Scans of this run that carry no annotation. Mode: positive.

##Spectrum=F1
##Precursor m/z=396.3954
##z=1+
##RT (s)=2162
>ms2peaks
123.1576 -> 7
130.1482 -> 6
270.3164 -> 9
298.2877 -> 11
322.3546 -> 6
327.1851 -> 18
338.3377 -> 8
340.3350 -> 12
350.3641 -> 8
354.3522 -> 48
360.3936 -> 17
368.4033 -> 35
378.3550 -> 100
379.3927 -> 16
$$$$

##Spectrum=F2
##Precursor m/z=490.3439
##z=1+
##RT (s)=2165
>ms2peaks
220.1863 -> 2
353.4057 -> 3
360.3922 -> 3
364.2986 -> 2
377.2831 -> 5
378.3281 -> 10
416.3104 -> 2
432.7108 -> 7
433.3928 -> 21
434.2997 -> 100
455.3823 -> 5
462.4559 -> 3
472.5311 -> 37
473.3629 -> 25
$$$$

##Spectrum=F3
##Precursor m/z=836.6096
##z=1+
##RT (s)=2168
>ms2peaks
227.1459 -> 100
255.1683 -> 3
487.3806 -> 5
651.6000 -> 12
818.4823 -> 3
819.6108 -> 18
$$$$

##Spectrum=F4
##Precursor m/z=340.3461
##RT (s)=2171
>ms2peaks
213.1965 -> 2
227.2079 -> 2
228.2812 -> 2
242.2960 -> 4
256.2811 -> 3
269.3144 -> 2
296.3344 -> 7
305.3586 -> 45
312.3819 -> 7
323.3822 -> 100
$$$$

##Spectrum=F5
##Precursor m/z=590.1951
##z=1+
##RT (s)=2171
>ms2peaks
102.9433 -> 14
104.1068 -> 27
109.1006 -> 18
121.1018 -> 15
125.9544 -> 11
165.0912 -> 12
176.9650 -> 14
203.8289 -> 12
337.2499 -> 13
363.3313 -> 14
406.3526 -> 17
531.4745 -> 25
549.5227 -> 14
590.1956 -> 100
$$$$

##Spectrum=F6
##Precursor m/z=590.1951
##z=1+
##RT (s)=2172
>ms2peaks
477.5547 -> 9
490.4816 -> 11
515.4727 -> 11
529.6224 -> 18
530.6169 -> 23
531.5394 -> 26
532.4799 -> 19
543.4348 -> 9
544.5923 -> 9
545.4798 -> 30
555.5151 -> 16
571.6320 -> 56
572.5220 -> 100
573.5216 -> 90
$$$$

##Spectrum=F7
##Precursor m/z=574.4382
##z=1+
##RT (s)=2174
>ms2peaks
227.2752 -> 57
228.2801 -> 20
255.2821 -> 75
256.2214 -> 38
292.3036 -> 16
473.4473 -> 13
515.4554 -> 20
516.4774 -> 39
518.4980 -> 20
529.5104 -> 16
555.5483 -> 31
556.4573 -> 100
557.3731 -> 45
565.5411 -> 32
$$$$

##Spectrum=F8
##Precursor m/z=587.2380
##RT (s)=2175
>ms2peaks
211.2080 -> 17
213.2428 -> 5
340.1091 -> 4
342.0924 -> 11
514.4751 -> 5
527.4522 -> 5
529.4918 -> 7
530.3527 -> 5
531.3780 -> 8
551.4113 -> 4
552.5399 -> 4
568.5068 -> 16
569.6646 -> 89
570.3843 -> 100
$$$$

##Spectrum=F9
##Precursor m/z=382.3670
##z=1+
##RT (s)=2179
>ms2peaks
95.0854 -> 3
97.1009 -> 4
99.0441 -> 4
114.0913 -> 7
282.3156 -> 4
284.3314 -> 23
308.3321 -> 5
322.3467 -> 34
323.3311 -> 100
340.3572 -> 4
352.3574 -> 5
354.3732 -> 24
364.3589 -> 21
382.3709 -> 59
$$$$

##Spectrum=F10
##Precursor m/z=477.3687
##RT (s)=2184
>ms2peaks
109.1275 -> 4
151.1490 -> 8
193.2120 -> 6
233.2555 -> 2
293.3216 -> 3
361.3579 -> 3
365.3049 -> 4
415.4448 -> 3
419.4431 -> 6
420.4390 -> 7
421.3340 -> 15
458.5056 -> 8
459.4733 -> 100
460.4076 -> 12
$$$$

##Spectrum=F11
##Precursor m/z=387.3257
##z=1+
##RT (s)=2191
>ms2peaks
149.1674 -> 3
173.1725 -> 10
201.1590 -> 97
202.1964 -> 3
219.2083 -> 8
247.2620 -> 3
261.2467 -> 3
331.2355 -> 8
352.3527 -> 3
369.3519 -> 25
370.4051 -> 100
$$$$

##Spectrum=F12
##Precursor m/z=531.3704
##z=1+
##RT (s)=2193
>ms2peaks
345.4209 -> 8
403.3881 -> 10
457.4923 -> 8
459.4034 -> 7
471.3542 -> 19
473.3692 -> 11
474.3040 -> 9
475.4031 -> 80
486.4551 -> 11
495.4369 -> 11
499.4294 -> 7
512.3959 -> 14
513.4354 -> 100
514.4156 -> 14
$$$$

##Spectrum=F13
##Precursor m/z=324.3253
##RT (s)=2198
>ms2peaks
97.1223 -> 13
123.1492 -> 7
125.1204 -> 7
179.1611 -> 6
198.1750 -> 6
212.2685 -> 11
226.1981 -> 8
240.2957 -> 8
254.2744 -> 15
265.1867 -> 6
268.3294 -> 13
275.3001 -> 6
279.1302 -> 100
306.3164 -> 34
$$$$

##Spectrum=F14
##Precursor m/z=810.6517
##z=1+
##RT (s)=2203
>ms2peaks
95.0857 -> 5
120.9659 -> 15
146.9799 -> 4
184.0734 -> 100
207.9982 -> 89
227.1998 -> 7
265.2533 -> 6
313.6861 -> 4
338.3384 -> 6
339.2890 -> 6
603.5334 -> 25
625.5197 -> 22
728.6888 -> 4
769.5870 -> 4
$$$$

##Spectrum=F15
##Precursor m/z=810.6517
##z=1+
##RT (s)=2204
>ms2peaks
184.1591 -> 2
208.0589 -> 4
361.1779 -> 3
417.2503 -> 13
473.3085 -> 100
603.6113 -> 3
625.5999 -> 16
712.7139 -> 2
723.4924 -> 6
751.6621 -> 3
792.7535 -> 4
793.6959 -> 6
$$$$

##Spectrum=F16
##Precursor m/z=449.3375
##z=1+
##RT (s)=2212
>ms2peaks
109.1084 -> 3
137.1038 -> 3
165.1251 -> 6
193.2215 -> 3
365.3702 -> 4
376.4495 -> 3
389.4223 -> 4
391.4646 -> 10
392.3696 -> 3
393.3678 -> 6
403.4651 -> 4
413.4656 -> 10
431.3950 -> 100
432.2867 -> 8
$$$$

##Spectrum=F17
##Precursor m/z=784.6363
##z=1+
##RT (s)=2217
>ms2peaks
110.0196 -> 2
120.9660 -> 5
123.1172 -> 2
184.0736 -> 76
207.9984 -> 37
305.1306 -> 6
312.3258 -> 15
361.1927 -> 100
417.2556 -> 93
473.3185 -> 24
577.5169 -> 10
599.5038 -> 5
$$$$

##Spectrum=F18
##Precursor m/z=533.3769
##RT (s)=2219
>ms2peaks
419.4474 -> 5
431.4462 -> 6
459.5181 -> 6
473.4402 -> 71
474.3621 -> 25
475.5528 -> 32
477.2299 -> 21
487.4867 -> 8
491.6740 -> 6
497.5234 -> 5
498.4808 -> 5
501.5557 -> 6
515.4855 -> 100
516.4421 -> 12
$$$$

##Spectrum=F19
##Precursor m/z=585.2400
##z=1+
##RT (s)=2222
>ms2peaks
211.1802 -> 19
340.0216 -> 12
441.3415 -> 3
475.3993 -> 3
529.3361 -> 4
566.5361 -> 6
568.1078 -> 100
$$$$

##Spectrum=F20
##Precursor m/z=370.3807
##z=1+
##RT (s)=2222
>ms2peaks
97.1013 -> 3
123.1167 -> 3
270.3158 -> 3
277.0247 -> 3
284.3311 -> 4
296.3327 -> 3
310.3459 -> 5
314.1883 -> 17
314.3423 -> 4
324.3267 -> 18
325.3297 -> 18
340.3553 -> 7
342.3038 -> 3
352.3575 -> 100
$$$$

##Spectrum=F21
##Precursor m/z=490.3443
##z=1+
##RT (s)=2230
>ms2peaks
95.0851 -> 4
97.0651 -> 5
97.1011 -> 5
123.1159 -> 6
137.0959 -> 5
149.8480 -> 4
251.7573 -> 5
321.1252 -> 13
322.1290 -> 22
336.3677 -> 5
377.1874 -> 38
378.1909 -> 100
434.2530 -> 33
472.4647 -> 6
$$$$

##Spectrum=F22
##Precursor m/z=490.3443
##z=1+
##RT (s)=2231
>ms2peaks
138.1466 -> 2
220.2715 -> 2
377.3185 -> 5
378.2577 -> 10
416.4482 -> 2
417.4350 -> 2
432.3176 -> 6
433.3219 -> 21
434.2642 -> 100
455.5035 -> 3
471.7018 -> 3
472.4612 -> 33
473.3907 -> 23
$$$$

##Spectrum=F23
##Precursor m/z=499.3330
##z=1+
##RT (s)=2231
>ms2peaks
387.2083 -> 14
443.2713 -> 100
499.3335 -> 15
$$$$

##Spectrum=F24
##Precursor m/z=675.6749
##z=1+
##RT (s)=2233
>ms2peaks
103.8692 -> 12
117.0630 -> 12
120.9214 -> 13
175.1125 -> 14
184.0733 -> 100
185.0778 -> 19
281.7557 -> 11
318.9167 -> 12
320.1855 -> 11
545.2856 -> 26
563.2136 -> 18
563.2917 -> 24
572.5481 -> 11
619.3607 -> 22
$$$$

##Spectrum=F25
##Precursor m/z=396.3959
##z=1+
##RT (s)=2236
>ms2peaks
268.3147 -> 6
282.3252 -> 9
284.3550 -> 13
312.3812 -> 7
323.3399 -> 32
336.3926 -> 22
337.4076 -> 15
338.4150 -> 11
350.3225 -> 10
352.3458 -> 8
354.3886 -> 26
360.3845 -> 13
378.3759 -> 100
379.2956 -> 15
$$$$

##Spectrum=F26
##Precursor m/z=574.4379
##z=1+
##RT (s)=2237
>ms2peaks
227.2440 -> 35
255.2351 -> 35
462.4324 -> 16
473.3295 -> 19
515.3734 -> 22
516.4254 -> 67
517.4938 -> 21
518.3786 -> 23
519.0887 -> 18
529.4823 -> 15
555.6231 -> 36
556.4946 -> 100
557.4323 -> 52
565.6522 -> 16
$$$$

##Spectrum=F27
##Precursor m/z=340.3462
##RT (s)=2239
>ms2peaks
213.2699 -> 2
227.2121 -> 3
228.2576 -> 3
242.1958 -> 3
269.3364 -> 3
270.2838 -> 4
296.3063 -> 4
303.3277 -> 3
305.3072 -> 48
322.3681 -> 12
323.3208 -> 100
323.9572 -> 3
$$$$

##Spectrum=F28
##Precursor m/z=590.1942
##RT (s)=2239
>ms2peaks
109.1003 -> 85
123.1168 -> 50
133.0853 -> 88
247.2361 -> 44
259.8565 -> 38
269.8434 -> 40
363.3376 -> 72
408.0221 -> 37
500.9258 -> 50
529.2324 -> 52
531.4800 -> 100
544.4550 -> 58
$$$$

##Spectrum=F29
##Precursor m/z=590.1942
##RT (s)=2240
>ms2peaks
306.1931 -> 8
363.3203 -> 9
529.4929 -> 13
530.5291 -> 23
531.4879 -> 21
532.4812 -> 18
534.3815 -> 10
544.5388 -> 9
545.5158 -> 20
554.4274 -> 11
555.4385 -> 17
571.5782 -> 59
572.6057 -> 84
573.4567 -> 100
$$$$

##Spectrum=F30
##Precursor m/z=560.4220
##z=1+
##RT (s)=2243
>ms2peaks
420.2674 -> 8
442.3894 -> 14
473.3564 -> 100
498.4768 -> 8
500.5119 -> 11
502.4803 -> 10
503.5020 -> 11
504.3262 -> 24
515.3535 -> 14
516.5308 -> 9
524.9177 -> 14
541.6990 -> 34
542.5343 -> 79
543.4241 -> 32
$$$$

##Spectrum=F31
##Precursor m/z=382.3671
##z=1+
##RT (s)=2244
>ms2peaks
97.1010 -> 4
98.0961 -> 4
99.0438 -> 4
109.1012 -> 3
111.1167 -> 3
114.0912 -> 8
284.3314 -> 26
308.3314 -> 5
323.3310 -> 100
340.3571 -> 9
352.3575 -> 3
354.3734 -> 32
364.3588 -> 25
382.3709 -> 74
$$$$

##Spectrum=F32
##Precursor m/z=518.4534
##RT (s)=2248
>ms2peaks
273.1482 -> 1
361.1928 -> 12
406.3287 -> 2
417.2555 -> 37
473.3178 -> 36
518.4539 -> 100
$$$$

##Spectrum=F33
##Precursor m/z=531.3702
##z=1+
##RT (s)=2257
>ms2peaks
213.2165 -> 9
255.2857 -> 16
403.2618 -> 13
414.9962 -> 9
429.4402 -> 12
459.4221 -> 19
475.3087 -> 59
481.4292 -> 12
487.5413 -> 8
489.5236 -> 14
496.6681 -> 10
497.5066 -> 13
501.9883 -> 11
513.5302 -> 100
$$$$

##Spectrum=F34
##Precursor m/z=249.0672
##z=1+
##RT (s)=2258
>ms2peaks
67.0410 -> 6
115.1400 -> 11
121.0938 -> 11
132.1524 -> 19
138.1618 -> 5
139.1158 -> 8
149.1566 -> 26
151.1944 -> 16
161.0620 -> 12
173.1286 -> 8
179.1998 -> 5
193.2297 -> 36
206.2614 -> 7
231.2584 -> 100
$$$$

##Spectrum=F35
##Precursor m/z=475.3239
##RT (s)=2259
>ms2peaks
306.1341 -> 3
307.1369 -> 3
361.1921 -> 15
362.1964 -> 61
363.1990 -> 100
418.2599 -> 29
419.2617 -> 93
475.3252 -> 29
$$$$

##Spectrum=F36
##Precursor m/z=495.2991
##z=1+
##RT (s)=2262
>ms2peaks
197.1790 -> 5
211.2105 -> 6
226.2491 -> 12
227.2416 -> 7
308.3568 -> 53
323.3785 -> 8
435.4541 -> 11
437.5194 -> 26
439.3044 -> 29
448.4742 -> 95
459.4433 -> 10
476.5085 -> 39
477.4730 -> 100
478.5254 -> 53
$$$$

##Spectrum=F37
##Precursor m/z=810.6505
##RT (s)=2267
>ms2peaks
207.9376 -> 3
338.3744 -> 4
361.1344 -> 3
417.2084 -> 14
473.2887 -> 100
499.3235 -> 14
625.5308 -> 14
792.7448 -> 4
793.5753 -> 2
810.6490 -> 2
$$$$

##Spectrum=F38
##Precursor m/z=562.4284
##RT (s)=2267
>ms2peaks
109.9411 -> 31
123.1172 -> 41
128.0742 -> 25
136.9520 -> 25
184.2217 -> 27
227.7577 -> 29
329.0143 -> 86
345.2018 -> 25
389.0520 -> 100
475.3268 -> 37
478.5364 -> 28
$$$$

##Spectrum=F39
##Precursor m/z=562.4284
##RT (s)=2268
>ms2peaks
329.0656 -> 26
461.3336 -> 9
467.1059 -> 75
475.3967 -> 16
476.3647 -> 8
502.5911 -> 11
504.5780 -> 16
505.6149 -> 9
506.5198 -> 11
526.5430 -> 11
535.3840 -> 9
543.5881 -> 26
544.4940 -> 100
545.4009 -> 24
$$$$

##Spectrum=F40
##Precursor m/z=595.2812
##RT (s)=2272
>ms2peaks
239.2253 -> 32
322.0246 -> 26
521.5034 -> 3
539.3738 -> 21
575.8588 -> 3
576.6410 -> 7
578.1541 -> 100
578.7794 -> 4
$$$$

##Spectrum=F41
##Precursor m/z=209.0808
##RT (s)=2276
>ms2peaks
135.1183 -> 3
149.1243 -> 97
153.1322 -> 3
167.0119 -> 56
181.2240 -> 3
191.0764 -> 100
$$$$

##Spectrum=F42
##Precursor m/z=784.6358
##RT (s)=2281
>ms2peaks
120.9660 -> 6
123.1181 -> 3
167.9762 -> 3
184.0736 -> 100
207.9986 -> 37
283.7838 -> 2
298.3469 -> 3
336.8951 -> 2
361.1938 -> 16
417.2548 -> 12
519.5590 -> 3
522.6528 -> 2
577.5187 -> 12
599.5088 -> 6
$$$$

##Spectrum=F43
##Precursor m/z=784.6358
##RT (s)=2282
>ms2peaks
184.0960 -> 4
207.9885 -> 3
417.2899 -> 13
472.7279 -> 6
473.3660 -> 100
577.6281 -> 3
599.5775 -> 7
697.5483 -> 3
766.7414 -> 11
767.6974 -> 5
$$$$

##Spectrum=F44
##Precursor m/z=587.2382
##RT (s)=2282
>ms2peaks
111.1166 -> 12
123.1182 -> 13
126.0696 -> 9
137.0576 -> 13
211.2063 -> 24
250.1780 -> 100
251.2030 -> 9
320.2726 -> 11
341.9999 -> 17
502.2946 -> 10
$$$$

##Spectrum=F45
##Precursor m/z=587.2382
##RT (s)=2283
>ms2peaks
211.1061 -> 21
212.1094 -> 6
213.1630 -> 8
250.1754 -> 53
342.1309 -> 12
458.3597 -> 6
514.3604 -> 9
527.5260 -> 8
529.5114 -> 15
530.5216 -> 6
531.4989 -> 9
568.7067 -> 19
569.6807 -> 100
570.3356 -> 99
$$$$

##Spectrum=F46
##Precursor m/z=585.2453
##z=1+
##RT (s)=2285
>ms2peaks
211.1895 -> 25
340.0066 -> 15
529.3547 -> 2
566.4380 -> 4
568.1305 -> 100
$$$$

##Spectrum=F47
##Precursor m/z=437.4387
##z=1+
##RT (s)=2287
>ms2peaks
95.1072 -> 35
97.0859 -> 34
109.0965 -> 81
111.1201 -> 44
123.0789 -> 64
125.1239 -> 49
137.1002 -> 52
139.1019 -> 28
151.1442 -> 95
165.1481 -> 51
179.1695 -> 31
193.1650 -> 66
401.4412 -> 60
419.4244 -> 100
$$$$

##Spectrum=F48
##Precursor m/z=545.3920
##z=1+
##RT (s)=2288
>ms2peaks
377.3463 -> 4
432.4413 -> 8
433.3311 -> 7
471.3687 -> 9
482.5457 -> 6
487.5255 -> 13
488.4727 -> 35
489.3327 -> 100
500.4399 -> 50
509.5943 -> 4
510.5465 -> 4
526.7728 -> 10
527.5316 -> 87
528.4010 -> 13
$$$$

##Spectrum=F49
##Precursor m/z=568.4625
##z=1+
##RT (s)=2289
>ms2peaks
123.1169 -> 17
311.2945 -> 9
328.3211 -> 4
368.3525 -> 100
394.3683 -> 5
568.4565 -> 31
$$$$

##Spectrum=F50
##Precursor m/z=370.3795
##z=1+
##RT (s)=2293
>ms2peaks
95.0857 -> 2
97.1009 -> 3
142.1227 -> 3
282.3175 -> 2
284.3313 -> 12
310.3109 -> 8
314.1881 -> 18
324.3271 -> 10
325.3301 -> 15
340.3563 -> 6
342.3744 -> 11
352.3580 -> 100
$$$$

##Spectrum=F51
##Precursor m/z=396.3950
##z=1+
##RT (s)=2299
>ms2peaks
130.0824 -> 10
284.3181 -> 19
298.2329 -> 8
312.2320 -> 8
336.3235 -> 22
340.3080 -> 9
350.3204 -> 12
351.4093 -> 4
354.3427 -> 28
360.4109 -> 18
361.2853 -> 4
368.3565 -> 18
378.3862 -> 100
379.3452 -> 17
$$$$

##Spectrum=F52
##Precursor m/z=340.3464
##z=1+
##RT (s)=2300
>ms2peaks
213.1689 -> 3
241.1886 -> 2
242.2046 -> 3
256.2444 -> 3
270.2480 -> 3
303.3630 -> 4
304.3753 -> 10
305.3156 -> 42
322.3028 -> 20
323.3182 -> 100
$$$$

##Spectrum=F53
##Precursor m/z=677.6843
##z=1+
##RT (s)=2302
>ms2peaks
304.3547 -> 3
312.3715 -> 2
321.2792 -> 4
322.3831 -> 5
338.3589 -> 47
339.3110 -> 100
340.3009 -> 49
394.3273 -> 4
617.5090 -> 3
619.5974 -> 2
621.3533 -> 4
659.4765 -> 8
660.6423 -> 4
661.5424 -> 3
$$$$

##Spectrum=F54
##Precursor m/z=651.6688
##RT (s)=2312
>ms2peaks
184.0736 -> 2
340.0056 -> 2
483.1934 -> 6
539.2556 -> 93
595.3186 -> 100
$$$$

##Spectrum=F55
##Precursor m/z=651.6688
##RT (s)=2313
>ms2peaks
312.3456 -> 9
313.3455 -> 17
314.3728 -> 6
326.3941 -> 54
340.3491 -> 3
539.3765 -> 12
540.3356 -> 2
591.6445 -> 2
595.3806 -> 100
596.3738 -> 26
633.6859 -> 5
634.7041 -> 3
$$$$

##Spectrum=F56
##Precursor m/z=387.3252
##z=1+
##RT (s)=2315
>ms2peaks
173.0746 -> 9
201.1124 -> 100
219.0958 -> 9
243.2666 -> 3
331.1289 -> 8
352.3000 -> 4
369.3240 -> 8
370.3940 -> 10
$$$$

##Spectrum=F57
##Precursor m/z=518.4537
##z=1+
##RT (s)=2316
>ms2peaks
251.2207 -> 5
277.1876 -> 2
291.1596 -> 2
363.3161 -> 11
389.3300 -> 2
406.3270 -> 100
407.3107 -> 3
473.2150 -> 6
500.4183 -> 7
501.3996 -> 8
$$$$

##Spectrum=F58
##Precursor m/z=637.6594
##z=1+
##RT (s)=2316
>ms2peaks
133.0867 -> 7
135.0800 -> 11
163.0752 -> 15
179.1053 -> 11
391.3697 -> 14
393.0862 -> 14
401.1853 -> 7
402.1911 -> 29
403.1941 -> 21
458.2539 -> 33
459.2572 -> 38
525.1890 -> 40
525.2873 -> 8
581.2433 -> 100
$$$$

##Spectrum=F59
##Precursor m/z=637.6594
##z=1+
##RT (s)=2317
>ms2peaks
326.3134 -> 95
327.0205 -> 3
391.4522 -> 4
405.4190 -> 3
458.4080 -> 3
525.4223 -> 5
563.4831 -> 4
579.6798 -> 3
580.6572 -> 9
581.3330 -> 100
582.3270 -> 19
619.5558 -> 12
620.5927 -> 5
629.1613 -> 9
$$$$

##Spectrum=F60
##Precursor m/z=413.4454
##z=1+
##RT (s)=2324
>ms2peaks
245.2234 -> 23
287.1898 -> 14
301.1299 -> 34
324.4009 -> 11
339.2542 -> 11
355.3171 -> 12
357.3039 -> 25
366.3244 -> 14
367.4355 -> 11
368.3383 -> 10
371.4240 -> 13
377.3666 -> 10
395.3351 -> 100
396.2773 -> 51
$$$$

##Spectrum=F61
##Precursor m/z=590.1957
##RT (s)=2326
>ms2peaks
306.1453 -> 8
472.3965 -> 8
490.4844 -> 27
529.5672 -> 13
530.5151 -> 21
531.4829 -> 27
532.5277 -> 20
545.2646 -> 9
553.4866 -> 9
554.5695 -> 9
558.4141 -> 9
571.5423 -> 44
572.4801 -> 100
573.4715 -> 87
$$$$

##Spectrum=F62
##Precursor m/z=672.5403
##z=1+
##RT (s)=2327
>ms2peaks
363.2177 -> 4
475.4458 -> 36
476.4645 -> 2
500.4202 -> 3
501.4273 -> 5
518.5099 -> 3
560.4755 -> 100
561.3772 -> 3
597.6198 -> 3
612.6260 -> 19
613.6427 -> 3
654.6147 -> 5
655.5688 -> 3
657.6669 -> 3
$$$$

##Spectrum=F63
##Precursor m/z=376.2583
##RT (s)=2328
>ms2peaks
99.0935 -> 7
138.0851 -> 7
151.1978 -> 7
157.0974 -> 7
292.3349 -> 8
293.3591 -> 22
302.2234 -> 19
318.3283 -> 7
319.3509 -> 22
320.1693 -> 84
321.2732 -> 8
341.3192 -> 13
358.3642 -> 100
359.3187 -> 49
$$$$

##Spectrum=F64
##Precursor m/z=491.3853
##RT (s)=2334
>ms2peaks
123.1464 -> 3
165.1740 -> 4
270.2743 -> 5
279.2986 -> 4
319.2740 -> 3
417.4367 -> 4
431.4951 -> 12
433.3578 -> 10
434.4530 -> 8
435.3523 -> 11
445.4204 -> 5
455.5392 -> 9
473.4538 -> 100
474.5386 -> 9
$$$$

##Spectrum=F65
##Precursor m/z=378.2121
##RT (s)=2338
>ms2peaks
97.0642 -> 88
109.1009 -> 74
150.0909 -> 58
170.0413 -> 68
246.8192 -> 62
247.9415 -> 63
275.1966 -> 54
308.7984 -> 67
348.3242 -> 100
$$$$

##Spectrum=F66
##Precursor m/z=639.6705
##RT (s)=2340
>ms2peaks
314.3806 -> 25
326.3307 -> 27
327.3620 -> 46
328.3702 -> 30
401.3517 -> 11
449.2438 -> 9
565.4687 -> 17
579.5347 -> 30
582.4099 -> 20
583.3298 -> 100
597.6116 -> 12
604.5177 -> 11
621.5254 -> 94
622.5583 -> 24
$$$$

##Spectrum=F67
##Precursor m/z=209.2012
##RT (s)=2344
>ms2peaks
100.0930 -> 3
135.0782 -> 4
139.1127 -> 7
149.0519 -> 90
153.1921 -> 3
163.1345 -> 6
167.0174 -> 50
181.1436 -> 3
191.0524 -> 100
191.8501 -> 3
$$$$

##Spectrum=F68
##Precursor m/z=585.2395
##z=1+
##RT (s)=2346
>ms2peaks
211.1634 -> 24
339.9602 -> 15
566.3725 -> 4
568.0636 -> 100
$$$$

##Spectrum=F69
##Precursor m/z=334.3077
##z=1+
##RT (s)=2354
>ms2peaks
109.1258 -> 30
149.1272 -> 13
151.1367 -> 10
169.1537 -> 16
175.0821 -> 10
179.2115 -> 9
204.0951 -> 9
246.1337 -> 10
278.2632 -> 33
289.2433 -> 12
292.1649 -> 13
302.7608 -> 9
316.3512 -> 100
317.1733 -> 23
$$$$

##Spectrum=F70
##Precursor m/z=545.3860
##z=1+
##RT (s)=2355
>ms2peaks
149.1761 -> 4
253.0648 -> 4
405.4469 -> 5
433.4303 -> 8
471.2836 -> 8
473.2714 -> 4
488.7433 -> 14
489.5544 -> 22
500.2867 -> 71
502.4964 -> 6
503.5744 -> 4
509.5381 -> 6
527.4659 -> 100
528.3603 -> 15
$$$$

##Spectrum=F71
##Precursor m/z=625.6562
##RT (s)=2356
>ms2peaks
312.3487 -> 53
313.3196 -> 100
314.3365 -> 56
339.2912 -> 10
519.4165 -> 4
569.3405 -> 5
607.5167 -> 12
608.5207 -> 6
$$$$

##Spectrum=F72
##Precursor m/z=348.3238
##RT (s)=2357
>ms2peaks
123.0304 -> 8
154.1425 -> 8
155.0570 -> 6
169.1641 -> 12
176.1334 -> 6
192.2350 -> 16
213.2457 -> 9
222.2320 -> 7
288.3027 -> 9
292.2343 -> 10
303.2188 -> 8
307.0910 -> 7
330.4115 -> 100
331.1950 -> 39
$$$$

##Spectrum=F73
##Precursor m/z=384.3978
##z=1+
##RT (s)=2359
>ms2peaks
155.1185 -> 2
156.1231 -> 3
282.3149 -> 3
310.3105 -> 45
323.3312 -> 92
324.3608 -> 3
328.3579 -> 14
338.3790 -> 15
342.3719 -> 2
366.3733 -> 100
$$$$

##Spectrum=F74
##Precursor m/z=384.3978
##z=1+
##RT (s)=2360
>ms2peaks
323.3744 -> 26
338.3918 -> 3
366.4056 -> 100
367.3418 -> 11
$$$$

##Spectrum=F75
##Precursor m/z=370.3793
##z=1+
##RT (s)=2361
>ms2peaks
282.3445 -> 2
300.3466 -> 7
314.3507 -> 6
325.3830 -> 8
352.3826 -> 100
353.4323 -> 10
355.0880 -> 4
$$$$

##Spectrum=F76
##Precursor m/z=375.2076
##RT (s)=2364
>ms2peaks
95.1175 -> 3
135.1626 -> 2
149.0751 -> 2
179.1020 -> 3
189.2297 -> 4
193.1266 -> 3
207.2144 -> 3
249.2795 -> 2
263.3000 -> 4
293.2128 -> 6
319.1674 -> 100
320.1663 -> 9
357.3430 -> 16
358.3323 -> 10
$$$$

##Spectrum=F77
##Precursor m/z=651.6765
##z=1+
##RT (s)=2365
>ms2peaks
326.3416 -> 3
483.1928 -> 11
493.2131 -> 7
539.2551 -> 100
549.2759 -> 11
595.3186 -> 46
605.3394 -> 13
$$$$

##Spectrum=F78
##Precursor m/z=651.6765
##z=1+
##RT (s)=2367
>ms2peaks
326.3546 -> 100
340.3848 -> 2
539.3091 -> 6
595.3557 -> 52
596.3691 -> 12
605.3710 -> 14
633.5461 -> 2
$$$$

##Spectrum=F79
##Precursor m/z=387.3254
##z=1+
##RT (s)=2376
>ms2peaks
173.0957 -> 10
201.1201 -> 100
217.1455 -> 3
219.0920 -> 9
243.1791 -> 6
331.1624 -> 7
352.2467 -> 2
369.3203 -> 8
370.3696 -> 4
$$$$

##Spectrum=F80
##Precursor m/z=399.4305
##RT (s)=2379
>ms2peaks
199.1419 -> 14
203.2397 -> 4
231.1713 -> 64
255.2687 -> 27
269.2133 -> 5
273.1699 -> 18
299.1471 -> 100
311.3495 -> 4
314.3183 -> 8
339.4031 -> 39
343.3823 -> 12
353.4081 -> 11
381.3360 -> 48
382.3782 -> 10
$$$$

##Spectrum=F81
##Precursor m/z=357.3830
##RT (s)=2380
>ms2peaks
171.1389 -> 100
231.1810 -> 9
232.2013 -> 22
235.2193 -> 11
255.3112 -> 8
259.2905 -> 12
273.2421 -> 10
301.3495 -> 44
311.2596 -> 10
325.1730 -> 10
327.4041 -> 23
329.1979 -> 11
338.7346 -> 33
340.3247 -> 28
$$$$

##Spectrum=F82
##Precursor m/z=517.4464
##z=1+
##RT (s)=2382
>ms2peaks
251.2828 -> 4
363.3400 -> 22
389.4370 -> 2
405.3627 -> 100
406.3656 -> 47
445.4315 -> 4
461.4254 -> 4
499.4836 -> 12
500.4421 -> 4
502.4662 -> 10
503.5486 -> 2
$$$$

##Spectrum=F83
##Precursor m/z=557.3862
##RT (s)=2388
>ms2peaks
123.0800 -> 2
295.1442 -> 5
389.1859 -> 3
419.2333 -> 2
445.2500 -> 76
501.3124 -> 100
$$$$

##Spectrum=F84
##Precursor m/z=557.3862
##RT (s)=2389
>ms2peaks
292.1801 -> 11
445.3814 -> 11
475.5393 -> 4
484.3941 -> 2
499.5397 -> 3
500.7379 -> 4
501.3492 -> 100
502.3193 -> 4
538.6132 -> 3
539.5015 -> 22
540.4388 -> 30
549.2249 -> 6
$$$$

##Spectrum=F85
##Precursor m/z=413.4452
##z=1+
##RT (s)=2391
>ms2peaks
189.2305 -> 6
245.1897 -> 14
269.1944 -> 7
283.2206 -> 7
287.2829 -> 10
301.1709 -> 26
339.1556 -> 7
353.4219 -> 9
357.3912 -> 15
371.4353 -> 11
377.3997 -> 7
395.4608 -> 100
396.3870 -> 30
413.4460 -> 80
$$$$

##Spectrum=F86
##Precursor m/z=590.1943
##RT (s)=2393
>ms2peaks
490.4576 -> 11
491.4200 -> 7
516.5050 -> 7
529.5279 -> 13
530.4319 -> 19
531.5048 -> 39
532.5574 -> 29
533.7001 -> 7
545.6072 -> 13
553.6517 -> 9
554.6075 -> 14
571.5447 -> 57
572.5320 -> 97
573.4947 -> 100
$$$$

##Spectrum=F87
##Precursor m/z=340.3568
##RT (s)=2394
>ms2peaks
123.1012 -> 3
135.1339 -> 7
178.0865 -> 5
213.2097 -> 7
253.1762 -> 4
268.2616 -> 22
270.3090 -> 9
276.1712 -> 3
279.1296 -> 3
281.2873 -> 3
284.3197 -> 100
312.2864 -> 5
322.2747 -> 52
323.3902 -> 41
$$$$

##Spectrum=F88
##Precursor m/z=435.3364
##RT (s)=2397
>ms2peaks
85.1200 -> 14
123.0832 -> 11
127.0860 -> 18
128.1050 -> 10
141.1438 -> 20
142.1338 -> 15
151.0513 -> 14
277.1663 -> 15
290.2848 -> 13
291.1796 -> 16
295.2933 -> 10
377.3712 -> 37
399.3662 -> 16
417.4200 -> 100
$$$$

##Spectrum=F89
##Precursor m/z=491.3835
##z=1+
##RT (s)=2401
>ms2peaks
151.1549 -> 4
165.1478 -> 6
349.3881 -> 4
365.0042 -> 4
417.3785 -> 4
431.3914 -> 14
433.4030 -> 12
434.4682 -> 7
435.4042 -> 11
455.5145 -> 9
459.5127 -> 4
472.4486 -> 6
473.4447 -> 100
474.4544 -> 9
$$$$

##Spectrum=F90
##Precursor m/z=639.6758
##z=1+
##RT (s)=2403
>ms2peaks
314.3783 -> 45
326.3292 -> 13
353.3288 -> 7
477.5234 -> 7
547.5579 -> 9
563.4886 -> 8
565.5148 -> 9
579.5811 -> 15
581.8502 -> 21
583.2578 -> 100
584.3005 -> 12
603.5304 -> 7
621.5620 -> 45
622.4821 -> 25
$$$$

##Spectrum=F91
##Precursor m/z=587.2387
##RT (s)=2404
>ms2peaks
213.2393 -> 6
233.0493 -> 2
250.2283 -> 21
279.2349 -> 2
309.0099 -> 2
340.1456 -> 3
341.1172 -> 4
342.0594 -> 6
528.8557 -> 4
529.6047 -> 5
541.5803 -> 2
551.6816 -> 2
569.4697 -> 41
570.3042 -> 100
$$$$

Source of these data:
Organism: Homo sapiens
Mass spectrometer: LTQ Orbitrap Velos
Time: 36 h
Extract: MPLEx chloroform phase (lipids)
Material: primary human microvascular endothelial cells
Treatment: icMERS-CoV infection
Method: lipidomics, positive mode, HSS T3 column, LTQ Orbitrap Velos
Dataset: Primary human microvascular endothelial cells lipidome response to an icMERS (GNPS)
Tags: omics, lipidomics, MERS-CoV
Repository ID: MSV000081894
